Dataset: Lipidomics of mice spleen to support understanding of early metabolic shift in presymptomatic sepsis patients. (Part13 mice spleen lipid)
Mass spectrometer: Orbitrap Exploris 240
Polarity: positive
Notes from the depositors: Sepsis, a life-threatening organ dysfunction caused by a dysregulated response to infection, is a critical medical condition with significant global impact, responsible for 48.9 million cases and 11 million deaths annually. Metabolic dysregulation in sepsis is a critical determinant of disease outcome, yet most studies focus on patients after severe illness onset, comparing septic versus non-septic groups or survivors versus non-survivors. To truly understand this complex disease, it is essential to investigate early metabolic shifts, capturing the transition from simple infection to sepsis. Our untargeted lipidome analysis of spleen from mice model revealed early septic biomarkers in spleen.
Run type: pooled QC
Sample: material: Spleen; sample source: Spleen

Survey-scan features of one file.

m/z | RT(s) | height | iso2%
859.306 | 573 | 1.3e6 | -
204.573 | 573 | 1.0e6 | -
833.673 | 573 | 9.9e5 | -
268.979 | 573 | 9.8e5 | -
864.321 | 573 | 8.9e5 | -
834.295 | 573 | 8.3e5 | -
820.147 | 573 | 7.7e5 | -
803.256 | 573 | 7.5e5 | -
204.823 | 573 | 6.4e5 | -
227.449 | 573 | 5.0e5 | -
741.194 | 574 | 5.8e6 | -
742.196 | 574 | 4.5e6 | -
947.180 | 574 | 2.0e6 | -
355.070 | 574 | 2.0e6 | -
359.029 | 574 | 1.8e6 | 21
986.310 | 574 | 1.6e6 | -
841.208 | 574 | 1.4e6 | -
910.226 | 574 | 1.3e6 | -
909.233 | 574 | 9.9e5 | -
203.081 | 574 | 9.8e5 | -
832.294 | 574 | 9.7e5 | -
281.051 | 574 | 7.2e5 | -
204.567 | 574 | 6.5e5 | -
1062.214 | 574 | 6.4e5 | -
874.342 | 574 | 6.6e6 | 64
983.312 | 574 | 5.9e6 | -
801.161 | 574 | 3.4e6 | 69
933.203 | 574 | 1.8e6 | -
932.202 | 574 | 1.8e6 | -
931.199 | 574 | 1.7e6 | -
949.178 | 574 | 1.5e6 | 35
840.210 | 574 | 1.5e6 | -
702.213 | 574 | 1.2e6 | -
820.408 | 574 | 9.3e5 | -
445.120 | 574 | 8.6e5 | -
503.107 | 574 | 8.3e5 | -
893.297 | 574 | 8.3e5 | -
954.281 | 575 | 6.9e6 | 79
968.295 | 575 | 3.1e6 | 78
704.211 | 575 | 6.7e5 | -
913.220 | 575 | 5.5e5 | -
730.537 | 575 | 4.9e5 | -
762.548 | 576 | 8.7e5 | -
982.312 | 576 | 6.6e6 | -
1045.204 | 576 | 4.3e6 | -
752.559 | 576 | 3.3e6 | -
953.248 | 576 | 9.2e5 | -
415.037 | 576 | 9.2e5 | -
1063.215 | 576 | 5.5e5 | -
745.261 | 576 | 5.1e5 | -
1000.268 | 577 | 5.0e6 | -
936.306 | 577 | 1.9e6 | -
938.303 | 577 | 1.7e6 | -
783.638 | 577 | 1.4e6 | -
1100.267 | 577 | 1.3e6 | -
1059.329 | 577 | 9.0e5 | -
987.308 | 577 | 8.6e5 | -
1028.298 | 577 | 6.9e5 | -
912.216 | 577 | 5.9e5 | -
983.245 | 577 | 5.6e5 | -
1060.320 | 577 | 5.2e5 | -
1101.266 | 578 | 1.5e6 | 60
1048.202 | 578 | 1.5e6 | -
1056.331 | 578 | 1.4e6 | -
920.201 | 578 | 8.2e5 | -
965.231 | 578 | 4.8e5 | -
1001.269 | 578 | 5.2e6 | 57
875.181 | 578 | 5.7e5 | -
966.231 | 578 | 5.1e5 | -
1029.172 | 579 | 1.6e6 | 69
937.306 | 579 | 1.6e6 | -
1029.299 | 579 | 7.2e5 | -
776.559 | 579 | 1.8e6 | -
1058.327 | 579 | 1.1e6 | -
939.304 | 579 | 7.6e5 | -
1028.173 | 580 | 1.5e6 | -
1074.230 | 581 | 5.4e5 | -
611.609 | 582 | 3.3e6 | 12
560.501 | 583 | 6.4e6 | 9
576.475 | 583 | 1.7e6 | 12
862.633 | 583 | 1.0e6 | 20
1146.215 | 583 | 7.1e5 | -
1073.234 | 583 | 5.3e5 | -
768.554 | 583 | 5.1e6 | 15
1163.232 | 583 | 1.7e6 | -
732.590 | 583 | 1.2e6 | -
1098.013 | 583 | 1.1e6 | 31
952.303 | 583 | 7.8e5 | -
790.560 | 584 | 5.0e6 | -
1132.201 | 584 | 2.1e6 | 83
1148.216 | 585 | 8.7e5 | 38
930.266 | 585 | 5.8e5 | -
1160.233 | 585 | 2.3e6 | -
895.559 | 585 | 5.8e5 | -
849.561 | 586 | 1.4e6 | -
1005.255 | 586 | 7.5e5 | -
720.549 | 586 | 5.5e5 | -
424.778 | 586 | 5.1e5 | -
770.606 | 587 | 2.6e6 | -
929.268 | 587 | 1.5e6 | -
778.576 | 587 | 1.1e6 | -
900.571 | 587 | 5.6e5 | -
848.556 | 588 | 2.7e6 | -
814.535 | 588 | 1.4e6 | -
907.242 | 588 | 7.7e5 | -
824.557 | 588 | 7.0e5 | -
808.584 | 589 | 2.5e6 | -
771.610 | 589 | 1.3e6 | -
894.554 | 589 | 7.6e5 | -
967.320 | 589 | 5.3e5 | -
883.689 | 589 | 6.3e5 | -
868.652 | 589 | 5.0e5 | -
954.245 | 590 | 2.0e6 | -
862.252 | 590 | 1.1e6 | -
858.597 | 590 | 4.8e5 | -
1196.219 | 591 | 7.5e5 | 55
955.247 | 592 | 9.2e5 | -
903.140 | 592 | 8.6e5 | -
203.081 | 592 | 8.2e5 | -
1165.137 | 592 | 5.1e5 | -
877.160 | 592 | 3.5e6 | -
878.161 | 592 | 3.3e6 | -
879.159 | 592 | 2.9e6 | -
921.204 | 592 | 1.8e6 | -
1194.219 | 592 | 6.0e5 | -
818.568 | 592 | 5.9e5 | -
899.140 | 593 | 3.0e6 | 98
920.202 | 593 | 1.9e6 | -
910.200 | 593 | 8.6e5 | -
909.200 | 593 | 8.4e5 | -
863.254 | 593 | 8.3e5 | 50
908.199 | 593 | 8.0e5 | -
1195.219 | 593 | 7.3e5 | -
895.301 | 593 | 6.6e5 | -
224.128 | 594 | 1.0e6 | -
594.244 | 594 | 6.2e5 | -
692.523 | 594 | 1.2e6 | -
1067.134 | 594 | 5.8e5 | 42
820.622 | 594 | 5.6e5 | -
1066.135 | 594 | 5.2e5 | -
809.653 | 596 | 6.7e5 | -
554.176 | 596 | 5.8e5 | -
815.214 | 597 | 3.2e6 | -
816.215 | 597 | 3.0e6 | 40
852.250 | 597 | 2.1e6 | 32
1086.246 | 597 | 1.0e6 | 89
1104.263 | 597 | 7.5e5 | -
1072.234 | 598 | 2.6e6 | 90
879.286 | 598 | 4.8e5 | -
1100.266 | 599 | 2.2e6 | 91
878.286 | 599 | 5.0e5 | -
937.306 | 600 | 9.5e5 | -
894.298 | 600 | 5.1e5 | -
1033.277 | 602 | 1.1e6 | -
797.625 | 602 | 5.8e5 | -
1008.204 | 602 | 4.9e5 | -
936.306 | 604 | 1.1e6 | -
878.242 | 604 | 5.1e5 | 67
1058.311 | 604 | 2.8e6 | 86
1023.176 | 604 | 6.1e5 | 83
1034.276 | 604 | 6.1e5 | 22
1047.290 | 604 | 5.8e5 | -
796.621 | 605 | 1.2e6 | -
1009.207 | 605 | 5.0e5 | 39
1002.247 | 606 | 4.4e6 | 85
760.238 | 606 | 3.5e6 | -
750.544 | 607 | 1.6e6 | 26
768.555 | 607 | 5.9e5 | -
1031.280 | 608 | 2.0e6 | -
1045.292 | 608 | 1.3e6 | -
990.190 | 610 | 2.0e6 | -
968.212 | 610 | 1.3e6 | 67
1074.296 | 610 | 6.3e5 | 103
728.603 | 610 | 4.8e5 | -
748.586 | 610 | 2.0e6 | 28
794.607 | 610 | 1.6e6 | -
967.211 | 610 | 1.4e6 | -
727.547 | 610 | 4.9e5 | -
1026.284 | 611 | 5.8e6 | 85
1006.168 | 611 | 5.0e6 | 60
1000.257 | 611 | 8.9e5 | -
998.248 | 611 | 7.5e5 | -
1040.300 | 611 | 5.1e6 | 91
1011.252 | 611 | 1.6e6 | -
1010.252 | 611 | 1.2e6 | -
991.185 | 612 | 2.2e6 | 39
726.543 | 612 | 9.3e5 | -
875.180 | 612 | 5.0e5 | -
1005.167 | 613 | 5.1e6 | -
808.583 | 613 | 3.1e6 | -
989.184 | 613 | 1.3e6 | -
824.558 | 613 | 6.0e5 | -
870.553 | 614 | 5.7e5 | -
971.206 | 614 | 5.5e5 | -
718.538 | 615 | 5.1e6 | -
1196.220 | 615 | 5.4e5 | -
1070.219 | 617 | 8.4e5 | -
720.545 | 617 | 6.2e5 | -
862.632 | 617 | 8.5e5 | -
1090.247 | 617 | 7.6e5 | 32
